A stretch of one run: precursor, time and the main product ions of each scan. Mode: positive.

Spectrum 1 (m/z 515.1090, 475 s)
157.106; 100 / 189.058; 65 / 207.056; 60 / 229.049; 92 / 273.188; 69 / 277.222; 86 / 327.127; 99 / 361.044; 86 / 392.077; 62 / 393.109; 82 / 393.230; 54 / 456.180; 74 / 479.682; 53 / 497.309; 58

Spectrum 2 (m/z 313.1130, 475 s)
65.047; 48 / 95.089; 100 / 107.090; 28 / 130.995; 34 / 170.072; 33 / 173.099; 47 / 185.106; 28 / 190.081; 44 / 198.143; 40 / 211.090; 34 / 213.079; 52 / 263.263; 31 / 277.111; 61 / 280.060; 82

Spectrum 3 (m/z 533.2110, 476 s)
196.120; 37 / 204.989; 30 / 251.123; 39 / 255.174; 34 / 271.904; 31 / 305.102; 87 / 309.176; 39 / 317.256; 57 / 356.064; 32 / 411.080; 41 / 482.663; 51 / 492.166; 31 / 504.746; 36 / 533.219; 100

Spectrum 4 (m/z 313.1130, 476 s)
83.053; 26 / 121.030; 30 / 137.066; 32 / 138.043; 28 / 157.099; 29 / 157.114; 33 / 181.172; 25 / 185.105; 42 / 201.133; 27 / 209.131; 37 / 209.848; 33 / 225.122; 100 / 235.096; 35 / 295.141; 33

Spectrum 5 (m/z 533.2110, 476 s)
57.073; 26 / 84.913; 32 / 207.065; 40 / 215.065; 27 / 305.098; 100 / 309.168; 44 / 310.205; 55 / 311.060; 27 / 327.138; 26 / 361.189; 59 / 363.145; 39 / 405.105; 34 / 458.260; 36 / 515.143; 27

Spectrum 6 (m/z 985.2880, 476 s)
292.034; 41 / 399.151; 45 / 435.156; 91 / 618.535; 81 / 623.215; 45 / 641.090; 48 / 781.727; 87 / 829.767; 55 / 837.263; 45 / 837.295; 47 / 932.348; 37 / 933.296; 70 / 967.430; 67 / 978.078; 100

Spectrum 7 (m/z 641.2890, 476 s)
202.113; 48 / 227.128; 56 / 234.176; 60 / 335.224; 56 / 376.673; 81 / 423.196; 60 / 454.116; 77 / 481.196; 79 / 482.895; 100 / 495.230; 87 / 521.162; 48 / 550.006; 52 / 570.199; 71 / 605.301; 50

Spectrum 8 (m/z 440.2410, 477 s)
161.001; 57 / 182.089; 65 / 192.957; 50 / 213.172; 54 / 236.135; 46 / 237.088; 42 / 295.067; 46 / 389.195; 50 / 394.937; 54 / 399.130; 93 / 399.195; 78 / 400.128; 85 / 421.946; 85 / 422.255; 100

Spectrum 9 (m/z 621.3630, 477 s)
143.116; 44 / 229.044; 54 / 271.093; 40 / 311.097; 52 / 397.211; 62 / 398.230; 64 / 416.249; 100 / 425.169; 53 / 478.307; 63 / 519.148; 45 / 563.359; 41 / 563.390; 87 / 603.317; 65 / 604.267; 49

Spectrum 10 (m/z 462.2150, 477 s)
138.092; 65 / 149.020; 37 / 149.026; 58 / 154.092; 48 / 164.111; 33 / 177.169; 91 / 180.049; 43 / 207.063; 100 / 208.071; 100 / 296.219; 27 / 299.210; 27 / 381.122; 32 / 390.299; 35 / 445.292; 29

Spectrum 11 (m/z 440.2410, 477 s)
105.037; 85 / 137.138; 36 / 159.048; 37 / 165.046; 52 / 190.035; 41 / 299.180; 51 / 300.217; 40 / 331.196; 35 / 342.171; 43 / 358.142; 45 / 359.142; 40 / 399.133; 53 / 399.172; 60 / 404.241; 100

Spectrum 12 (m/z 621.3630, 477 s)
105.037; 39 / 149.020; 39 / 170.129; 42 / 207.066; 92 / 227.124; 42 / 229.052; 67 / 291.191; 40 / 398.229; 43 / 429.718; 34 / 474.200; 32 / 518.258; 67 / 563.315; 44 / 581.175; 42 / 603.338; 100

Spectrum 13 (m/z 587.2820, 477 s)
149.024; 21 / 207.068; 100 / 242.995; 31 / 315.919; 21 / 353.180; 28 / 429.729; 21 / 495.279; 23 / 507.351; 20 / 525.345; 25 / 533.214; 36 / 534.705; 21 / 552.325; 21 / 558.257; 23 / 558.280; 50

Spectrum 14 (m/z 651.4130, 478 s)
135.122; 51 / 207.057; 57 / 208.065; 85 / 267.142; 77 / 307.117; 67 / 400.208; 54 / 431.142; 57 / 439.108; 64 / 451.154; 100 / 463.213; 54 / 507.218; 49 / 564.160; 56 / 575.266; 51 / 642.690; 51

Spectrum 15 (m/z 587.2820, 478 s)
111.077; 28 / 128.064; 31 / 149.022; 44 / 152.046; 19 / 188.108; 19 / 207.072; 100 / 209.052; 34 / 233.163; 31 / 279.236; 22 / 343.161; 28 / 355.088; 62 / 502.162; 19 / 514.166; 54 / 578.800; 23

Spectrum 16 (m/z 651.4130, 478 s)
194.126; 31 / 331.246; 49 / 355.091; 35 / 403.113; 37 / 420.187; 100 / 452.205; 33 / 532.551; 54 / 559.200; 36 / 569.569; 32 / 575.015; 32 / 575.264; 52 / 589.281; 31 / 593.183; 58 / 606.128; 40

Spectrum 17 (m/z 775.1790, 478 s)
229.043; 4 / 230.051; 2 / 310.114; 2 / 569.137; 3 / 572.813; 2 / 601.134; 2 / 609.165; 2 / 637.381; 2 / 659.166; 2 / 698.362; 2 / 746.299; 2 / 757.284; 2 / 762.437; 2 / 775.187; 100

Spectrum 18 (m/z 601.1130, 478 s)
149.024; 6 / 171.005; 4 / 207.065; 23 / 208.069; 2 / 229.047; 100 / 230.052; 7 / 413.122; 4 / 435.106; 7 / 436.106; 1

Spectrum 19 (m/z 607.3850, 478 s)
149.021; 12 / 207.067; 24 / 229.048; 100 / 229.060; 25 / 235.097; 16 / 266.141; 12 / 277.137; 12 / 282.127; 13 / 373.174; 15 / 395.079; 12 / 435.112; 13 / 435.720; 14 / 468.243; 13

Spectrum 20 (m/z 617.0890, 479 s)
129.059; 27 / 149.024; 38 / 207.063; 52 / 207.071; 33 / 223.059; 33 / 229.062; 29 / 245.044; 100 / 273.175; 30 / 345.034; 53 / 366.207; 27 / 396.093; 26 / 486.400; 36 / 600.111; 46 / 617.098; 58

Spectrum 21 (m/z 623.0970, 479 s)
127.047; 7 / 149.026; 41 / 207.064; 100 / 207.077; 24 / 211.003; 11 / 227.141; 8 / 229.048; 43 / 355.663; 11 / 385.113; 9 / 385.701; 10 / 417.055; 15 / 457.089; 36 / 544.306; 8 / 569.331; 8

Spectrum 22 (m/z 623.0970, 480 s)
149.019; 17 / 149.027; 58 / 207.064; 100 / 207.072; 68 / 229.043; 40 / 229.056; 14 / 230.060; 16 / 356.070; 13 / 409.239; 15 / 417.061; 53 / 421.151; 27 / 435.089; 19 / 435.111; 18 / 457.093; 30

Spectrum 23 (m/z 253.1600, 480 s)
71.056; 9 / 81.071; 10 / 83.084; 11 / 83.091; 11 / 84.096; 9 / 89.037; 41 / 103.015; 11 / 111.120; 13 / 121.103; 13 / 130.125; 100 / 131.991; 8 / 171.108; 21 / 210.128; 21 / 253.162; 12

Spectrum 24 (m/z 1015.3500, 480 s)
133.092; 4 / 229.056; 5 / 437.186; 52 / 437.204; 23 / 439.183; 4 / 601.119; 52 / 601.138; 100 / 602.139; 44 / 635.090; 6 / 636.989; 4 / 799.947; 4 / 865.220; 4 / 1004.736; 4 / 1015.353; 5

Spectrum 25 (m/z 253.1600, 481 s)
53.945; 17 / 83.087; 48 / 89.031; 17 / 89.036; 56 / 105.074; 19 / 130.123; 100 / 135.124; 18 / 144.098; 25 / 171.097; 26 / 182.098; 22 / 198.097; 19 / 210.124; 18 / 212.207; 40 / 253.162; 22

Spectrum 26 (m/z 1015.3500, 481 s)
437.196; 58 / 601.132; 100 / 602.122; 15 / 602.142; 20 / 623.125; 6 / 637.292; 7 / 653.218; 8 / 701.166; 7 / 709.308; 6 / 733.421; 7 / 839.298; 7 / 885.633; 24 / 989.831; 9 / 1011.841; 6

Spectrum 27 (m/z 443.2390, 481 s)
107.087; 22 / 125.096; 28 / 169.098; 14 / 171.115; 24 / 189.056; 81 / 192.952; 8 / 227.137; 13 / 247.097; 100 / 247.106; 37 / 248.100; 21 / 277.121; 10 / 280.194; 11 / 305.045; 10 / 443.233; 17

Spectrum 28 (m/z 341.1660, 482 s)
83.090; 13 / 111.008; 28 / 127.046; 18 / 138.999; 38 / 139.008; 100 / 157.017; 6 / 163.041; 8 / 195.121; 10 / 203.118; 7 / 221.160; 15 / 259.111; 12 / 270.165; 7 / 301.070; 13 / 301.090; 9

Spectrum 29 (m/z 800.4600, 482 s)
133.090; 42 / 181.088; 31 / 411.198; 100 / 412.259; 80 / 412.281; 26 / 413.252; 33 / 612.237; 31 / 647.185; 28 / 703.470; 30 / 759.941; 35 / 765.381; 26 / 769.398; 33 / 773.715; 26 / 800.456; 31

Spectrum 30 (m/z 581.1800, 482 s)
155.101; 31 / 184.080; 58 / 189.060; 41 / 201.052; 38 / 207.069; 45 / 229.059; 43 / 358.131; 52 / 359.185; 47 / 385.158; 39 / 394.220; 35 / 495.294; 100 / 518.033; 31 / 546.163; 43 / 564.386; 39

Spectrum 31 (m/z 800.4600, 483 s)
411.200; 100 / 412.258; 67 / 412.275; 100 / 413.223; 55 / 452.102; 36 / 506.295; 27 / 604.379; 34 / 619.285; 46 / 641.355; 62 / 644.821; 30 / 715.812; 28 / 733.081; 39 / 755.395; 28 / 800.458; 42

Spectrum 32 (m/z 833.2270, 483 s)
157.058; 2 / 363.212; 3 / 376.214; 2 / 383.301; 2 / 453.113; 3 / 531.195; 2 / 537.182; 2 / 550.793; 2 / 552.311; 2 / 557.434; 3 / 703.548; 3 / 737.233; 2 / 788.307; 2 / 833.230; 100

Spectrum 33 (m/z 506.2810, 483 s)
124.078; 100 / 197.091; 43 / 201.099; 55 / 207.068; 71 / 224.157; 79 / 240.137; 45 / 253.160; 51 / 266.110; 48 / 333.163; 56 / 388.153; 56 / 405.354; 47 / 430.223; 40 / 433.706; 64 / 456.259; 43

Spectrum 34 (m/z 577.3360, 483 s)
174.076; 26 / 177.090; 39 / 268.174; 25 / 283.138; 100 / 393.123; 26 / 413.124; 25 / 434.080; 22 / 463.315; 24 / 473.056; 26 / 489.270; 32 / 497.289; 25 / 501.313; 44 / 519.236; 27 / 525.255; 23

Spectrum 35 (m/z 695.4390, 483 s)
197.128; 38 / 305.116; 52 / 400.208; 45 / 410.123; 32 / 473.224; 44 / 506.115; 38 / 525.321; 79 / 542.693; 37 / 592.557; 100 / 602.214; 77 / 614.201; 37 / 626.970; 36 / 652.419; 37 / 677.366; 96

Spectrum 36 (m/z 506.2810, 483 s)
132.998; 40 / 142.086; 39 / 149.021; 44 / 165.169; 41 / 207.070; 65 / 224.163; 59 / 265.110; 100 / 282.206; 37 / 359.108; 40 / 403.103; 35 / 419.078; 45 / 478.320; 51 / 487.736; 44 / 506.275; 65

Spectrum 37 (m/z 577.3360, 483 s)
85.033; 46 / 149.030; 76 / 217.163; 43 / 271.143; 43 / 279.144; 100 / 296.170; 49 / 320.315; 60 / 363.150; 76 / 390.193; 60 / 419.078; 63 / 422.295; 45 / 435.162; 60 / 533.182; 64 / 542.276; 49

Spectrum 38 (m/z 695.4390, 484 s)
265.102; 64 / 346.263; 62 / 355.217; 90 / 366.199; 64 / 381.152; 67 / 395.215; 100 / 411.160; 60 / 454.136; 62 / 527.385; 71 / 537.337; 79 / 567.356; 69 / 636.273; 62 / 639.224; 74 / 665.880; 62

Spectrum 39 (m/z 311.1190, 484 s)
93.073; 49 / 95.082; 38 / 117.073; 27 / 121.104; 66 / 125.065; 30 / 131.089; 86 / 135.082; 39 / 139.041; 26 / 159.114; 31 / 159.123; 45 / 177.127; 96 / 205.122; 100 / 206.138; 26 / 212.032; 42

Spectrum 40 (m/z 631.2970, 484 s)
86.009; 47 / 133.088; 100 / 149.023; 84 / 202.128; 49 / 207.065; 75 / 265.108; 78 / 345.096; 78 / 377.971; 60 / 452.761; 55 / 486.160; 78 / 513.299; 85 / 523.686; 78 / 533.370; 53 / 623.232; 62

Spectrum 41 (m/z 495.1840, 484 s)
140.071; 38 / 175.036; 75 / 224.057; 44 / 229.134; 86 / 240.105; 46 / 272.955; 42 / 287.084; 38 / 302.109; 46 / 322.158; 100 / 355.089; 42 / 358.306; 43 / 361.120; 51 / 395.144; 39 / 411.202; 91

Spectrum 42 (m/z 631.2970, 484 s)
168.109; 21 / 209.125; 23 / 265.104; 46 / 388.677; 32 / 403.092; 40 / 404.103; 18 / 417.193; 30 / 419.092; 19 / 469.277; 33 / 477.253; 36 / 481.695; 31 / 513.273; 20 / 558.743; 22 / 631.290; 100

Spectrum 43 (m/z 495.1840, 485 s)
107.086; 21 / 118.869; 22 / 133.084; 20 / 135.104; 37 / 165.089; 16 / 227.958; 25 / 292.084; 17 / 395.157; 22 / 411.195; 100 / 413.145; 15 / 413.157; 18 / 414.163; 21 / 435.284; 16 / 445.776; 26

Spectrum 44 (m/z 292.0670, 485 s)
91.057; 23 / 105.069; 29 / 122.004; 45 / 128.062; 24 / 131.083; 28 / 133.063; 48 / 147.084; 21 / 161.098; 33 / 163.116; 27 / 184.086; 33 / 219.104; 39 / 233.104; 24 / 264.107; 100 / 277.190; 21

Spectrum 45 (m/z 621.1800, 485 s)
149.026; 22 / 170.104; 9 / 207.067; 15 / 209.080; 22 / 210.093; 11 / 229.047; 100 / 249.107; 22 / 370.158; 8 / 399.112; 8 / 413.132; 11 / 433.195; 15 / 451.163; 12 / 478.725; 8 / 550.872; 10

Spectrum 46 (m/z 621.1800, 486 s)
115.057; 22 / 171.000; 16 / 207.071; 48 / 209.079; 17 / 229.043; 78 / 229.056; 100 / 249.112; 32 / 407.217; 20 / 435.110; 34 / 491.571; 18 / 524.420; 18 / 559.367; 20 / 573.171; 16 / 615.994; 18

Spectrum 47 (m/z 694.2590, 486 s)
149.023; 7 / 171.065; 13 / 207.066; 11 / 265.109; 22 / 413.122; 13 / 413.135; 8 / 453.092; 8 / 453.161; 10 / 454.165; 8 / 471.165; 100 / 472.169; 20 / 543.170; 8 / 601.191; 9 / 659.244; 15

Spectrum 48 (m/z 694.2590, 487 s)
126.103; 6 / 207.073; 12 / 265.107; 19 / 401.285; 6 / 413.118; 14 / 413.133; 7 / 426.221; 10 / 453.182; 6 / 471.163; 100 / 471.188; 22 / 472.171; 33 / 601.188; 9 / 654.842; 7 / 659.240; 7

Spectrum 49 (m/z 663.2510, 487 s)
59.047; 9 / 207.073; 12 / 219.107; 8 / 229.048; 23 / 370.228; 9 / 435.126; 100 / 436.124; 11 / 441.206; 9 / 451.075; 8 / 506.328; 18 / 525.322; 9 / 532.096; 9 / 549.268; 15 / 634.579; 10

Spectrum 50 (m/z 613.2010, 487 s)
209.140; 89 / 229.041; 73 / 229.049; 80 / 313.196; 100 / 317.218; 59 / 395.218; 52 / 408.095; 64 / 424.165; 55 / 442.263; 77 / 491.305; 50 / 507.301; 63 / 515.264; 79 / 572.190; 52 / 573.267; 86

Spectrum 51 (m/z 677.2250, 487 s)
166.069; 6 / 171.071; 8 / 207.067; 17 / 208.076; 6 / 265.109; 100 / 413.124; 20 / 471.168; 52 / 471.196; 14 / 472.157; 10 / 472.174; 8 / 543.176; 6 / 601.195; 6 / 617.352; 17 / 659.251; 8

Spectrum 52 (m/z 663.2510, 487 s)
152.117; 11 / 207.067; 23 / 229.054; 13 / 319.071; 16 / 413.109; 13 / 435.126; 100 / 435.199; 10 / 457.197; 15 / 515.659; 15 / 576.003; 13 / 585.210; 12 / 586.052; 10 / 611.325; 14 / 634.329; 17

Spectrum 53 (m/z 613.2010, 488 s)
101.074; 64 / 149.026; 51 / 229.048; 100 / 241.087; 54 / 321.182; 75 / 345.147; 67 / 385.161; 65 / 393.669; 57 / 399.132; 57 / 443.116; 56 / 547.274; 72 / 568.311; 95 / 577.338; 88 / 605.326; 80

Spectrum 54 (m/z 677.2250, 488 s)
145.121; 6 / 171.069; 9 / 175.103; 6 / 189.068; 7 / 190.071; 6 / 207.059; 9 / 207.066; 20 / 265.111; 100 / 286.956; 6 / 413.127; 15 / 450.312; 10 / 471.170; 92 / 590.032; 8 / 659.242; 8

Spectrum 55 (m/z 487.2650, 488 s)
83.091; 70 / 100.111; 64 / 217.086; 61 / 299.197; 51 / 332.707; 70 / 350.906; 54 / 352.083; 60 / 372.187; 82 / 373.449; 69 / 390.311; 45 / 398.727; 49 / 402.309; 45 / 451.251; 52 / 470.341; 100

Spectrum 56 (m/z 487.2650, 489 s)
83.086; 39 / 100.112; 100 / 105.073; 45 / 173.068; 49 / 259.950; 49 / 267.015; 52 / 386.202; 45 / 409.206; 68 / 410.235; 55 / 438.256; 64 / 446.221; 85 / 447.177; 40 / 447.197; 42 / 447.235; 64

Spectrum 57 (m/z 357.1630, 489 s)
84.089; 7 / 121.101; 18 / 147.093; 9 / 149.024; 8 / 159.118; 8 / 163.113; 45 / 177.130; 74 / 187.113; 11 / 191.109; 48 / 204.976; 7 / 205.125; 100 / 206.125; 15 / 223.133; 10 / 315.186; 8

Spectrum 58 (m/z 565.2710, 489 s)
149.029; 62 / 224.182; 66 / 231.101; 62 / 262.092; 57 / 295.204; 52 / 298.160; 84 / 315.208; 50 / 377.254; 54 / 405.148; 100 / 441.842; 54 / 526.217; 66 / 543.806; 54 / 544.305; 66 / 547.299; 52

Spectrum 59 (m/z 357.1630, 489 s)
121.105; 16 / 135.081; 29 / 135.117; 20 / 145.103; 11 / 159.118; 20 / 159.131; 12 / 163.112; 56 / 173.096; 15 / 177.130; 84 / 191.107; 98 / 205.125; 100 / 206.126; 33 / 219.102; 14 / 251.132; 13

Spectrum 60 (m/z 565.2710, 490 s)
135.087; 38 / 155.076; 36 / 262.106; 41 / 279.227; 35 / 299.114; 47 / 315.143; 38 / 405.164; 34 / 486.758; 36 / 497.251; 38 / 506.983; 100 / 525.295; 50 / 530.350; 36 / 547.264; 48 / 556.788; 40

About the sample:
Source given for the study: cover crops
Preparation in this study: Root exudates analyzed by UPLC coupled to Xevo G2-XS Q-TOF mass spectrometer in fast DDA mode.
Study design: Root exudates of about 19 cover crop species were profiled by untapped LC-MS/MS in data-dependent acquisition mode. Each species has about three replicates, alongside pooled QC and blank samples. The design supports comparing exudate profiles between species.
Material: root exudate
Dataset: CoverCrop RootExudates LCMS/MS DDA
Keywords: cover crops
